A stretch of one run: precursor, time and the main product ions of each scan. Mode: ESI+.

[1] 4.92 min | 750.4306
MZ, intensity (%)
613.283, 100.0
614.294, 54.5
673.302, 49.2
493.242, 40.2
195.115, 39.7
433.219, 34.9
169.100, 34.4
373.202, 31.7
253.158, 29.6
313.180, 29.1
193.120, 27.0
155.085, 25.4
674.308, 24.3
615.290, 22.2
95.050, 21.7
271.170, 21.2
211.147, 20.6
151.072, 19.0
747.451, 18.0
374.203, 17.5
525.055, 16.9
606.338, 16.9

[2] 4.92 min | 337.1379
MZ, intensity (%)
335.220, 100.0
289.179, 12.8
229.151, 12.4
306.221, 12.4
183.103, 11.4
221.079, 10.9
231.184, 10.9
306.172, 10.9
320.233, 10.9
321.173, 10.9
165.088, 10.5
189.013, 10.5
192.084, 10.5
211.095, 10.5
250.223, 10.5
263.207, 10.5
298.940, 10.5
329.164, 10.5
133.063, 10.0
150.983, 10.0
185.110, 10.0
279.237, 10.0

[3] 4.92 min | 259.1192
MZ, intensity (%)
164.073, 100.0
92.020, 88.6
103.077, 85.7
97.101, 80.0
139.072, 71.4
240.201, 71.4
227.184, 68.6
235.113, 68.6
197.032, 65.7
118.097, 62.8
136.108, 62.8
163.074, 62.8
115.061, 60.0
171.097, 60.0
201.159, 60.0
257.238, 60.0
105.031, 57.1
106.036, 57.1
133.097, 57.1
147.113, 57.1
178.997, 57.1
108.992, 54.3

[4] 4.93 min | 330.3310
MZ, intensity (%)
149.059, 100.0
150.063, 23.2
105.034, 22.8
109.101, 14.3
151.112, 13.6
259.208, 11.8
196.078, 10.7
277.217, 10.3
150.104, 9.9
187.069, 9.6
252.234, 9.6
266.219, 9.6
153.095, 9.2
198.021, 9.2
233.190, 9.2
135.117, 8.8
268.153, 8.8
147.115, 8.5
155.110, 8.5
157.089, 8.5
163.114, 8.5
226.124, 8.5

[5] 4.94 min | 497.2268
MZ, intensity (%)
261.110, 100.0
262.111, 28.4
359.142, 19.5
463.305, 18.9
481.279, 16.3
321.160, 15.8
113.065, 14.2
155.109, 13.7
337.121, 13.7
123.120, 13.2
255.172, 13.2
372.179, 13.2
437.200, 13.2
105.033, 12.6
289.220, 12.6
347.211, 12.6
230.124, 12.1
233.084, 12.1
255.112, 12.1
339.672, 12.1
346.730, 12.1
384.726, 12.1

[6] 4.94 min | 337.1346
MZ, intensity (%)
335.220, 100.0
76.962, 21.2
277.221, 21.2
157.069, 20.5
218.158, 18.9
252.091, 18.9
140.115, 18.2
149.060, 18.2
169.080, 17.4
190.116, 17.4
289.179, 17.4
145.072, 16.7
247.100, 16.7
133.061, 15.9
136.110, 15.9
151.094, 15.9
265.133, 15.9
291.106, 15.9
107.076, 15.2
128.063, 15.2
142.073, 15.2
161.056, 15.2

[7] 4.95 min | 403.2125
MZ, intensity (%)
211.135, 100.0
291.210, 100.0
301.224, 100.0
309.185, 96.3
151.031, 92.6
393.216, 92.6
108.080, 88.9
145.097, 88.9
235.006, 88.9
287.160, 88.9
388.240, 88.9
161.132, 85.2
199.142, 85.2
343.181, 85.2
91.052, 81.5
137.058, 81.5
183.130, 81.5
373.703, 81.5
209.149, 77.8
227.106, 77.8
310.151, 77.8
383.300, 77.8

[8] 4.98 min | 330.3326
MZ, intensity (%)
149.060, 100.0
294.279, 31.0
105.035, 18.9
264.266, 14.2
211.211, 13.4
275.201, 12.9
150.061, 12.3
292.270, 10.0
295.282, 10.0
169.123, 9.4
215.134, 8.9
167.121, 8.1
151.028, 7.6
104.884, 7.3
217.118, 7.1
259.206, 7.1
134.999, 6.8
179.103, 6.8
279.211, 6.8
309.171, 6.8
155.085, 6.6
264.205, 6.6

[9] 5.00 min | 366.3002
MZ, intensity (%)
348.252, 100.0
349.257, 35.7
210.117, 11.2
139.107, 10.8
187.146, 10.1
243.097, 9.4
292.193, 9.4
124.115, 8.7
152.066, 8.7
265.094, 8.7
297.032, 8.7
160.119, 8.4
195.074, 8.4
295.188, 8.4
343.711, 8.4
103.055, 8.0
131.050, 8.0
281.164, 8.0
105.031, 7.7
129.075, 7.3
168.032, 7.3
224.134, 7.3

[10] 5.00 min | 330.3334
MZ, intensity (%)
149.060, 100.0
105.034, 34.6
171.103, 32.2
294.275, 22.4
150.063, 21.0
153.091, 16.4
278.224, 14.0
293.212, 14.0
211.181, 12.2
295.284, 12.2
295.186, 10.1
259.175, 9.4
295.228, 9.4
189.101, 9.1
91.053, 8.7
95.087, 8.7
107.054, 8.7
125.097, 8.7
155.141, 8.7
210.010, 8.7
213.218, 8.7
250.226, 8.7

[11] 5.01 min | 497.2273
MZ, intensity (%)
261.109, 100.0
262.110, 15.4
293.220, 13.3
495.222, 9.9
98.980, 9.2
117.059, 9.2
137.098, 9.2
240.130, 9.2
130.087, 8.9
171.082, 8.9
458.367, 8.9
337.192, 8.5
361.231, 8.5
160.983, 8.2
224.116, 8.2
268.123, 8.2
292.155, 8.2
293.124, 8.2
381.391, 8.2
425.280, 8.2
139.109, 7.8
153.089, 7.8

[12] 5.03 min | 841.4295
MZ, intensity (%)
541.239, 100.0
168.096, 83.0
145.103, 72.9
385.230, 72.9
221.135, 62.7
481.219, 62.7
235.142, 61.0
421.195, 59.3
560.520, 59.3
116.063, 57.6
123.079, 55.9
222.135, 55.9
478.253, 52.5
339.195, 50.9
671.780, 50.9
573.311, 49.1
839.317, 49.1
674.706, 47.4
151.075, 45.8
189.122, 45.8
155.079, 44.1
206.080, 44.1

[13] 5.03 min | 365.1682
MZ, intensity (%)
348.253, 100.0
103.023, 35.0
203.177, 31.3
132.085, 30.1
147.067, 30.1
165.088, 30.1
213.168, 30.1
103.051, 28.9
146.070, 28.9
160.114, 28.9
240.740, 28.9
145.065, 27.7
183.135, 27.7
280.128, 27.7
327.223, 26.5
172.121, 25.3
219.140, 25.3
261.188, 25.3
291.160, 25.3
292.152, 25.3
309.178, 25.3
345.236, 25.3

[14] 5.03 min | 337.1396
MZ, intensity (%)
335.214, 100.0
275.181, 30.6
237.209, 22.3
258.106, 22.3
109.067, 21.5
149.133, 20.7
319.235, 20.7
142.070, 19.8
153.088, 19.8
171.847, 19.8
297.070, 19.8
318.222, 19.8
141.025, 19.0
279.164, 19.0
289.148, 19.0
144.037, 18.2
198.063, 18.2
169.142, 17.4
217.085, 17.4
319.152, 17.4
334.179, 17.4
155.104, 16.5

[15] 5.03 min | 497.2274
MZ, intensity (%)
261.109, 100.0
262.115, 20.3
445.299, 16.9
188.000, 15.9
397.272, 13.5
481.294, 13.5
112.075, 12.6
215.030, 12.6
117.072, 12.1
240.102, 12.1
337.104, 12.1
495.322, 12.1
123.076, 11.6
123.114, 11.6
139.116, 11.6
164.076, 11.6
402.720, 11.6
410.188, 11.6
107.083, 11.1
163.071, 11.1
177.160, 11.1
188.139, 11.1

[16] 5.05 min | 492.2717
MZ, intensity (%)
149.059, 100.0
117.091, 59.8
105.033, 58.8
193.087, 54.6
341.100, 45.9
475.196, 17.3
265.102, 15.3
342.107, 15.1
150.067, 14.8
106.037, 13.6
149.024, 11.1
343.113, 10.4
211.098, 7.4
129.073, 6.7
153.088, 6.7
115.052, 6.4
163.079, 6.4
336.966, 6.4
338.168, 6.4
121.101, 6.2
141.032, 6.2
145.096, 6.2

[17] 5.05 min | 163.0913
MZ, intensity (%)
105.032, 100.0
106.036, 28.6
107.089, 17.7
152.056, 14.6
95.048, 12.0
151.080, 12.0
136.956, 10.9
161.093, 10.9
139.986, 10.4

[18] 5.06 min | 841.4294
MZ, intensity (%)
481.220, 100.0
221.128, 95.1
129.068, 92.7
541.233, 80.5
279.173, 68.3
111.080, 58.5
339.190, 58.5
141.071, 54.9
399.210, 50.0
603.267, 50.0
207.115, 46.3
781.330, 46.3
837.399, 46.3
107.086, 45.1
179.085, 45.1
525.888, 45.1
143.085, 42.7
133.097, 40.2
760.334, 40.2
839.329, 40.2
167.084, 39.0
700.316, 39.0

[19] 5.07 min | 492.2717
MZ, intensity (%)
149.059, 100.0
193.087, 77.9
117.089, 56.8
105.033, 47.8
149.023, 34.8
341.100, 33.1
163.075, 27.1
265.106, 14.4
211.095, 13.7
342.105, 13.7
237.074, 13.4
150.064, 13.0
194.091, 12.7
489.311, 12.4
341.161, 10.4
475.198, 9.7
399.142, 9.4
309.140, 9.0
121.097, 8.7
119.081, 8.4
148.980, 8.4
261.114, 8.4

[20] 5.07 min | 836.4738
MZ, intensity (%)
699.321, 100.0
279.173, 57.4
537.266, 36.1
759.348, 33.7
700.327, 33.1
143.084, 32.5
760.344, 32.5
221.129, 28.4
155.086, 24.9
131.085, 23.7
167.110, 23.7
169.096, 23.1
421.196, 23.1
181.100, 22.5
459.237, 22.5
109.063, 20.7
637.389, 20.7
105.068, 20.1
237.167, 20.1
481.222, 20.1
701.332, 20.1
399.210, 19.5

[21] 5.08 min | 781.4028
MZ, intensity (%)
119.084, 100.0
597.367, 82.9
212.148, 68.3
245.141, 68.3
255.102, 68.3
361.176, 68.3
439.202, 68.3
150.099, 65.9
313.191, 65.9
495.499, 65.9
145.099, 63.4
259.174, 63.4
283.174, 63.4
340.193, 63.4
368.169, 63.4
482.223, 63.4
123.083, 61.0
223.133, 61.0
541.802, 61.0
640.384, 61.0
128.066, 58.5
137.060, 58.5

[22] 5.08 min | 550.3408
MZ, intensity (%)
473.237, 100.0
173.132, 72.7
233.154, 55.9
145.100, 30.5
337.106, 26.0
131.087, 25.7
474.242, 24.4
548.359, 24.1
234.158, 19.7
475.241, 17.1
547.351, 15.9
293.179, 14.0
117.068, 13.0
127.112, 11.4
256.222, 9.5
413.213, 9.5
338.107, 8.9
393.238, 8.9
118.109, 8.6
249.092, 8.6
128.061, 8.3
246.151, 8.3

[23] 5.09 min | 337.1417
MZ, intensity (%)
335.220, 100.0
207.099, 13.2
335.103, 10.1
147.113, 9.7
161.124, 9.3
193.087, 9.3
216.072, 9.3
263.165, 9.3
291.211, 9.3
161.054, 8.9
293.124, 8.9
319.098, 8.9
335.184, 8.9
233.159, 8.5
245.110, 8.5
246.051, 8.1
301.217, 8.1
309.157, 8.1
311.704, 8.1
186.137, 7.8
248.201, 7.8
252.066, 7.8

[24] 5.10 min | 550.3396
MZ, intensity (%)
473.236, 100.0
233.155, 88.2
173.133, 86.5
474.241, 44.3
131.085, 40.1
337.104, 34.2
413.212, 33.3
547.364, 30.0
234.157, 26.6
475.245, 23.6
548.288, 23.6
145.101, 21.5
117.070, 20.7
414.227, 20.3
132.089, 19.0
526.988, 18.1
513.299, 16.0
293.176, 14.8
548.379, 14.8
318.676, 13.5
338.114, 13.5
410.772, 13.1

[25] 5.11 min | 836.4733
MZ, intensity (%)
699.318, 100.0
639.302, 59.8
221.132, 49.2
459.234, 48.3
195.116, 47.5
701.317, 44.2
178.080, 38.5
235.149, 35.2
194.104, 34.4
95.048, 31.1
129.069, 30.3
193.102, 30.3
279.174, 28.7
537.262, 27.9
213.131, 27.0
512.433, 27.0
640.298, 27.0
117.067, 26.2
119.091, 25.4
497.263, 24.6
533.572, 24.6
220.119, 23.8

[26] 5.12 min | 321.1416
MZ, intensity (%)
199.069, 100.0
219.099, 34.1
155.107, 31.8
277.217, 30.2
303.204, 25.6
145.034, 21.7
141.112, 20.9
200.114, 20.2
277.141, 20.2
166.079, 19.4
185.137, 19.4
312.164, 19.4
200.076, 18.6
159.074, 17.8
193.160, 17.8
260.138, 17.8
319.195, 17.8
109.065, 17.0
156.101, 17.0
159.127, 17.0
197.026, 17.0
213.119, 17.0

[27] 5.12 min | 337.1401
MZ, intensity (%)
335.219, 100.0
259.174, 21.5
155.107, 19.3
290.048, 19.3
184.051, 18.5
217.108, 18.5
285.236, 18.5
303.230, 17.8
125.095, 16.3
171.114, 16.3
186.042, 16.3
204.057, 16.3
240.087, 16.3
265.985, 16.3
323.182, 16.3
189.160, 15.6
331.209, 15.6
105.035, 14.8
178.994, 14.8
197.015, 14.8
251.133, 14.8
273.177, 14.8

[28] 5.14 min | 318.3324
MZ, intensity (%)
300.288, 100.0
282.278, 81.5
316.319, 74.0
150.062, 20.7
283.278, 18.1
270.280, 17.7
301.294, 14.3
187.096, 13.6
121.101, 13.2
302.295, 12.5
218.141, 10.9
279.159, 10.9
140.089, 10.6
177.055, 10.6
235.216, 10.2
252.255, 10.2
281.214, 9.8
301.138, 9.4
309.178, 9.4
123.120, 9.1
129.077, 9.1
131.059, 9.1

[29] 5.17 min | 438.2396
MZ, intensity (%)
119.086, 100.0
281.148, 72.5
168.032, 67.5
147.002, 62.5
319.102, 62.5
393.248, 62.5
195.094, 60.0
283.175, 60.0
135.112, 57.5
151.111, 57.5
285.146, 57.5
300.103, 57.5
347.782, 57.5
368.149, 57.5
407.281, 57.5
421.345, 57.5
121.090, 55.0
333.696, 55.0
111.080, 52.5
134.099, 52.5
135.082, 52.5
157.067, 52.5

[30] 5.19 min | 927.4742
MZ, intensity (%)
923.015, 100.0
511.338, 59.0
924.022, 54.1
167.084, 49.2
687.299, 41.0
517.274, 36.9
507.240, 34.4
107.049, 33.6
365.198, 33.6
91.055, 31.1
247.147, 31.1
119.087, 30.3
448.200, 30.3
93.068, 29.5
117.069, 29.5
923.430, 27.1
220.121, 26.2
516.369, 26.2
546.672, 26.2
512.337, 25.4
525.227, 24.6
239.105, 23.8

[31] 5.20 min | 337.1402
MZ, intensity (%)
335.220, 100.0
225.120, 21.0
143.103, 19.6
316.701, 19.6
318.345, 18.8
321.248, 18.8
103.051, 17.4
176.064, 17.4
227.120, 17.4
292.202, 17.4
207.072, 16.7
141.096, 15.9
182.077, 15.9
275.206, 15.9
287.157, 15.9
220.812, 15.2
225.168, 15.2
315.055, 15.2
128.060, 14.5
215.185, 14.5
215.999, 14.5
229.108, 14.5

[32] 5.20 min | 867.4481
MZ, intensity (%)
181.102, 100.0
221.129, 95.2
220.124, 92.9
184.076, 90.5
507.243, 83.3
219.122, 81.0
245.130, 73.8
475.312, 71.4
201.130, 66.7
508.354, 66.7
511.295, 66.7
195.114, 64.3
105.067, 61.9
142.077, 61.9
192.098, 61.9
209.145, 61.9
359.187, 61.9
517.314, 61.9
562.370, 61.9
131.079, 59.6
134.071, 59.6
167.084, 59.6

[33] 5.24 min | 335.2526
MZ, intensity (%)
333.200, 100.0
149.059, 80.4
222.076, 76.5
150.062, 54.9
297.238, 53.0
195.052, 51.0
155.085, 49.0
297.207, 49.0
281.034, 47.1
298.020, 47.1
304.154, 47.1
105.068, 45.1
235.128, 45.1
250.047, 45.1
145.060, 43.2
185.045, 43.2
291.143, 43.2
314.346, 43.2
315.193, 43.2
105.031, 41.2
171.102, 41.2
195.097, 41.2

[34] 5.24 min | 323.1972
MZ, intensity (%)
321.109, 100.0
321.202, 48.2
259.164, 7.3
151.075, 7.0
176.085, 6.3
177.091, 5.7
281.116, 5.4
107.048, 5.0
229.125, 5.0
308.290, 4.8
115.076, 4.2
137.137, 4.2
305.201, 4.1

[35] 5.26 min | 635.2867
MZ, intensity (%)
321.109, 100.0
337.104, 45.6
559.277, 31.4
259.169, 29.9
319.191, 21.2
633.379, 19.3
199.145, 16.8
335.176, 16.4
158.105, 15.0
117.071, 14.2
170.106, 13.9
321.198, 13.9
322.109, 13.5
145.102, 12.8
105.069, 12.0
396.171, 12.0
439.219, 11.7
560.282, 10.9
91.053, 10.6
446.277, 10.6
521.302, 10.6
338.102, 10.2

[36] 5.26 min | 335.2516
MZ, intensity (%)
150.062, 100.0
105.035, 67.2
303.116, 51.6
289.680, 46.9
267.141, 43.8
333.199, 43.8
106.042, 40.6
209.149, 40.6
95.086, 39.1
149.061, 39.1
168.832, 39.1
169.106, 37.5
185.057, 37.5
189.119, 37.5
230.043, 37.5
259.168, 34.4
262.105, 34.4
315.225, 34.4
104.849, 32.8
135.119, 32.8
291.208, 32.8
315.182, 32.8

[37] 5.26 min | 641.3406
MZ, intensity (%)
199.147, 100.0
143.084, 59.0
117.071, 50.4
347.217, 38.4
281.158, 29.9
142.075, 29.1
233.096, 26.5
154.998, 23.1
380.220, 23.1
639.349, 23.1
91.059, 22.2
132.095, 22.2
109.065, 21.4
200.148, 21.4
230.130, 21.4
241.074, 21.4
259.171, 21.4
326.306, 21.4
331.188, 21.4
455.273, 21.4
119.084, 20.5
121.044, 20.5

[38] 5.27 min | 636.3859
MZ, intensity (%)
259.169, 100.0
559.276, 93.3
319.189, 79.4
199.148, 71.5
200.147, 41.1
560.279, 39.9
260.172, 38.3
129.069, 36.8
321.108, 34.8
320.193, 17.4
461.202, 17.0
337.108, 16.6
143.085, 16.2
145.104, 15.8
379.214, 15.8
128.061, 15.0
440.247, 14.2
117.066, 13.8
119.082, 13.4
380.216, 13.4
322.109, 13.0
439.235, 12.6

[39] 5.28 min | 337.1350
MZ, intensity (%)
335.221, 100.0
261.111, 13.9
335.180, 10.4
259.206, 7.9
189.078, 6.2
289.108, 6.2
128.058, 6.0
207.173, 6.0
211.148, 6.0
301.193, 6.0
149.061, 5.7
277.211, 5.7
302.229, 5.7
335.286, 5.7
141.105, 5.5
145.079, 5.5
150.062, 5.5
185.118, 5.5
303.229, 5.5
105.065, 5.2
123.074, 5.2
139.147, 5.2

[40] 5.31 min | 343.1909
MZ, intensity (%)
163.076, 100.0
105.034, 45.1
164.079, 23.9
341.205, 22.8
133.097, 16.4
203.197, 10.1
212.956, 10.1
199.133, 9.3
239.108, 9.3
309.301, 9.3
183.092, 9.0
211.066, 9.0
98.979, 8.6
106.037, 8.6
201.139, 8.6
213.136, 8.6
297.166, 8.6
308.165, 8.6
325.202, 8.6
180.148, 8.2
202.065, 8.2
229.154, 8.2

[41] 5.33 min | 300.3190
MZ, intensity (%)
282.280, 100.0
283.282, 23.2
252.269, 10.6
264.266, 5.7
201.071, 4.5

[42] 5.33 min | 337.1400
MZ, intensity (%)
335.217, 100.0
317.203, 29.3
273.187, 10.0
209.034, 9.7
131.086, 9.3
185.075, 8.6
283.721, 8.6
289.182, 8.6
133.097, 8.3
297.077, 8.3
195.158, 7.9
267.206, 7.9
130.066, 7.6
173.032, 7.6
207.101, 7.6
259.168, 7.6
271.995, 7.6
291.245, 7.6
303.225, 7.6
133.061, 7.2
149.099, 7.2
159.124, 7.2

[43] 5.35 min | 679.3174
MZ, intensity (%)
365.136, 100.0
337.105, 89.6
366.140, 46.4
338.109, 16.5
365.188, 14.6
365.236, 12.1
362.323, 11.0
677.423, 11.0
147.113, 10.7
228.994, 8.8
367.139, 8.2
415.180, 8.2
364.341, 8.0
580.166, 8.0
525.227, 7.7
147.084, 7.4
267.065, 7.4
455.667, 7.4
515.199, 7.4
526.112, 7.4
149.057, 7.1
205.018, 7.1

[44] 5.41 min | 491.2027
MZ, intensity (%)
334.096, 100.0
335.100, 29.6
475.106, 23.9
149.059, 19.4
489.312, 14.0
476.110, 11.1
105.033, 9.9
215.022, 9.7
334.158, 9.0
267.054, 7.2
160.995, 6.8
197.013, 6.5
311.146, 6.5
109.102, 6.3
475.329, 6.3
135.114, 5.9
335.038, 5.9
475.381, 5.9
488.140, 5.9
489.255, 5.9
333.137, 5.6
455.249, 5.6

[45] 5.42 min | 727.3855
MZ, intensity (%)
416.068, 100.0
225.163, 98.6
129.068, 88.8
197.131, 75.0
434.073, 69.4
141.070, 62.5
142.073, 58.3
646.312, 55.5
725.421, 51.4
155.088, 50.0
157.095, 50.0
406.231, 50.0
183.114, 47.2
487.232, 47.2
725.286, 45.8
117.073, 43.1
381.113, 41.7
647.308, 41.7
234.988, 40.3
389.037, 40.3
568.228, 40.3
181.107, 36.1

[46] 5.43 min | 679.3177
MZ, intensity (%)
365.135, 100.0
337.105, 55.3
366.138, 27.5
338.104, 13.8
365.256, 6.4
677.365, 6.1
677.400, 5.5
355.181, 5.2
448.763, 4.9
446.269, 4.6
367.136, 4.4
331.213, 4.2
175.107, 4.1
628.246, 4.1

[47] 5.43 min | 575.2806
MZ, intensity (%)
337.104, 100.0
261.110, 44.0
338.105, 16.2
262.114, 9.6
339.106, 7.8
539.355, 6.3
365.135, 6.1
573.319, 5.0
175.113, 4.6
207.127, 4.6
435.315, 4.3
121.097, 4.1
211.171, 4.1
248.201, 4.1
429.671, 4.1
473.802, 4.1
510.253, 4.1

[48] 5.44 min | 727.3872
MZ, intensity (%)
183.117, 100.0
667.289, 87.3
129.073, 85.9
647.323, 80.3
427.207, 74.7
155.084, 73.2
724.395, 69.0
725.416, 67.6
93.070, 62.0
171.116, 62.0
225.168, 62.0
167.086, 60.5
646.312, 60.5
95.086, 57.7
147.114, 57.7
169.105, 57.7
345.211, 57.7
117.069, 56.3
119.087, 56.3
141.070, 53.5
367.188, 52.1
435.063, 52.1

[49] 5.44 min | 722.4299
MZ, intensity (%)
645.310, 100.0
345.207, 84.8
405.224, 72.4
225.162, 46.5
285.185, 39.6
143.086, 35.9
169.098, 35.5
585.291, 30.9
646.317, 29.5
346.213, 29.0
131.085, 28.6
117.071, 23.5
549.302, 23.0
406.231, 22.6
421.231, 22.6
647.324, 20.3
129.069, 19.8
286.188, 19.8
207.101, 18.9
156.092, 17.1
720.446, 16.6
141.070, 15.7

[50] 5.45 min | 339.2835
MZ, intensity (%)
337.104, 100.0
163.078, 5.0

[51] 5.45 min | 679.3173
MZ, intensity (%)
365.134, 100.0
337.105, 53.0
366.139, 31.6
338.105, 12.1
363.219, 6.5
677.469, 6.0
367.143, 5.6
145.099, 5.1
303.315, 5.1
237.105, 4.9
259.171, 4.5
247.213, 4.3
316.327, 4.3
400.158, 4.3
484.277, 4.3
147.120, 4.2
436.025, 4.2
561.391, 4.2
657.486, 4.2

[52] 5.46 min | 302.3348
MZ, intensity (%)
284.296, 100.0
285.295, 21.9
266.284, 21.6
254.276, 19.8
226.061, 10.4
200.094, 9.0
165.094, 8.6
223.138, 8.6
123.087, 8.3
287.305, 8.3
133.083, 7.9
149.063, 7.9
255.290, 7.9
284.163, 7.9
121.099, 7.6
143.106, 7.6
188.142, 7.6
221.067, 7.6
269.213, 7.6
135.126, 7.2
139.114, 7.2
163.145, 7.2

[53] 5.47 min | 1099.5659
MZ, intensity (%)
979.412, 100.0
1095.505, 93.0
920.379, 87.1
219.116, 83.5
417.237, 80.0
680.317, 74.2
859.382, 64.7
119.085, 62.3
169.100, 57.7
1096.512, 50.6
221.128, 49.4
245.125, 49.4
129.069, 47.1
619.283, 42.4
799.334, 42.4
1097.426, 42.4
620.296, 41.2
213.122, 40.0
227.143, 40.0
234.089, 40.0
500.233, 38.8
155.094, 37.7

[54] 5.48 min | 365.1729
MZ, intensity (%)
341.129, 100.0
323.118, 50.7
309.801, 38.4
215.024, 37.0
349.244, 37.0
107.086, 34.3
109.102, 34.3
149.060, 34.3
347.210, 34.3
209.117, 32.9
306.165, 32.9
107.045, 31.5
136.918, 31.5
265.016, 31.5
324.151, 31.5
199.130, 30.2
215.153, 30.2
223.117, 30.2
249.148, 30.2
266.099, 30.2
295.222, 30.2
151.921, 28.8

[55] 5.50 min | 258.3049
MZ, intensity (%)
163.074, 100.0
164.076, 63.6
109.011, 54.5
201.161, 47.3
215.176, 45.5
105.034, 43.6
123.042, 41.8
149.043, 41.8
97.057, 38.2
197.230, 38.2
143.108, 36.4
93.072, 34.5
159.099, 34.5
177.002, 34.5
256.264, 34.5

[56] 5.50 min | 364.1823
MZ, intensity (%)
305.104, 100.0
341.124, 79.5
163.069, 48.2
216.131, 37.4
323.121, 37.4
106.042, 36.1
257.263, 36.1
263.055, 34.9
197.020, 33.7
158.083, 32.5
149.094, 31.3
338.712, 31.3
135.079, 30.1
290.685, 30.1
95.089, 27.7
320.225, 27.7
322.189, 27.7
125.101, 26.5
200.164, 26.5
223.132, 26.5
243.104, 26.5
168.093, 25.3

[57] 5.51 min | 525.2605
MZ, intensity (%)
211.168, 100.0
143.105, 83.3
473.367, 70.8
387.089, 66.6
491.375, 64.6
123.120, 60.4
131.084, 54.1
163.147, 54.1
229.124, 54.1
262.118, 54.1
157.062, 52.1
127.116, 50.0
143.082, 50.0
288.115, 50.0
318.119, 50.0
523.337, 50.0
179.177, 47.9
243.177, 47.9
270.152, 47.9
492.376, 47.9
185.062, 45.8
210.131, 45.8

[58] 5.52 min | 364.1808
MZ, intensity (%)
348.249, 100.0
341.126, 76.4
136.924, 69.1
359.144, 65.5
323.118, 58.2
347.185, 50.9
105.033, 45.5
177.090, 45.5
293.210, 45.5
307.161, 45.5
345.675, 45.5
157.097, 43.6
250.128, 43.6
303.191, 43.6
125.096, 41.8
192.884, 41.8
264.253, 41.8
139.072, 40.0
267.152, 40.0
305.226, 40.0
116.057, 38.2
304.254, 38.2

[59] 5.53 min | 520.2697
MZ, intensity (%)
149.059, 100.0
105.033, 53.2
293.100, 49.5
337.125, 32.3
294.108, 19.3
193.084, 17.8
163.073, 10.3
295.219, 10.3
293.212, 9.4
331.220, 9.1
150.063, 8.8
222.117, 8.8
267.177, 8.8
104.857, 8.5
363.241, 8.2
493.690, 7.9
299.164, 7.6
508.503, 7.6
107.089, 7.3
129.057, 7.3
133.102, 7.3
179.124, 7.3

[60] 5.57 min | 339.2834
MZ, intensity (%)
337.105, 100.0
337.232, 6.1

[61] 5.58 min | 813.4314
MZ, intensity (%)
251.179, 100.0
195.117, 86.6
196.121, 75.6
311.197, 57.3
753.297, 56.1
181.102, 50.0
118.075, 47.6
633.292, 46.4
91.060, 45.1
312.199, 42.7
763.312, 42.7
513.238, 41.5
454.236, 39.0
237.196, 37.8
179.079, 35.4
568.954, 35.4
194.104, 34.1
372.091, 34.1
702.709, 34.1
393.206, 32.9
459.223, 32.9
591.565, 32.9

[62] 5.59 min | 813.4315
MZ, intensity (%)
251.176, 100.0
195.114, 86.7
131.085, 73.3
311.200, 66.7
453.222, 65.5
129.069, 63.3
181.098, 58.9
809.393, 57.8
733.359, 55.5
811.338, 55.5
153.068, 54.4
128.065, 52.2
109.067, 50.0
169.099, 50.0
117.071, 45.5
141.075, 43.3
431.244, 41.1
513.245, 41.1
145.103, 36.7
159.119, 35.5
503.351, 34.4
142.078, 33.3

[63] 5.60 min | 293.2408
MZ, intensity (%)
151.112, 100.0
147.115, 33.9
165.127, 33.9
275.201, 31.2
177.126, 29.9
291.193, 26.3
161.090, 25.3
257.187, 24.9
159.110, 21.7
152.112, 20.8
131.084, 20.4
277.216, 19.0
99.076, 17.2
276.210, 14.0
115.039, 13.6
132.088, 13.1
133.100, 13.1
264.156, 13.1
291.150, 13.1
126.099, 12.2
135.087, 12.2
191.139, 12.2

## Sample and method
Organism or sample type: Homo sapiens
MS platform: maXis
Study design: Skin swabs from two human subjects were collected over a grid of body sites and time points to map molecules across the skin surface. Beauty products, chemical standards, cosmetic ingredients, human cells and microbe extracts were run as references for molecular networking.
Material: skin swab
Title: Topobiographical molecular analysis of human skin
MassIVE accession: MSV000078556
